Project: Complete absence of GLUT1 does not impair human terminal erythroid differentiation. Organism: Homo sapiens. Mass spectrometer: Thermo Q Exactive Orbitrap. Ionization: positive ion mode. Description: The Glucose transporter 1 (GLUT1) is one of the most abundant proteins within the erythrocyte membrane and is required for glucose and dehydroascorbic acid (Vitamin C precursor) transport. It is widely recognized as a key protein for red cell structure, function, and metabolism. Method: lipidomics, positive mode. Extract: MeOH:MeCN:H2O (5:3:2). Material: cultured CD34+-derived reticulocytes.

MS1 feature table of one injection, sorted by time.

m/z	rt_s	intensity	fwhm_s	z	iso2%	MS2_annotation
358.1684	39	2.7e5	5	-	-
721.3055	39	2.6e5	5	-	-
459.0915	39	2.2e5	5	-	-
501.0761	39	2.1e5	5	-	-
149.6935	39	1.9e5	5	-	-
439.0761	39	1.9e5	5	-	-
408.1364	39	1.8e5	5	-	-
443.2250	39	1.8e5	5	1	-
437.1102	39	1.8e5	6	1	-
399.1444	39	1.7e5	6	-	-
402.2484	39	1.6e5	5	-	-
503.2219	39	1.6e5	5	-	-
441.0730	39	1.4e5	5	-	-
377.1989	39	1.4e5	5	-	-
405.1619	40	3.9e6	8	1	2
487.1650	40	1.3e6	9	1	3
503.1390	40	5.3e5	8	-	-
787.3341	40	1.4e5	6	-	-
473.2643	43	1.6e6	5	1	-
214.1224	43	1.4e6	5	1	-
415.2111	43	2.8e5	4	-	-	C24H31O6+
268.9980	44	2.9e6	10	-	-
186.9952	44	1.5e6	13	-	-
433.0041	44	4.1e5	9	1	-
202.9691	44	3.5e5	13	-	-
351.0010	44	3.1e5	10	1	-
453.1667	44	2.6e5	6	1	-
515.0072	44	2.1e5	9	1	-
267.1221	45	3.8e7	5	1	1
341.1952	45	1.8e7	4	1	3
419.2395	45	1.7e7	5	1	4
435.2136	45	1.7e7	6	1	6
414.2843	45	1.3e7	4	1	3
285.1327	45	1.3e7	4	1	2	C14H21O6+
397.2578	45	1.1e7	4	1	4
323.1846	45	8.7e6	5	1	2
455.3107	45	2.2e6	5	1	-
259.1689	45	1.6e6	5	1	-	C17H23O2+
379.2472	45	1.0e6	4	1	11
501.2429	45	5.8e5	4	-	-
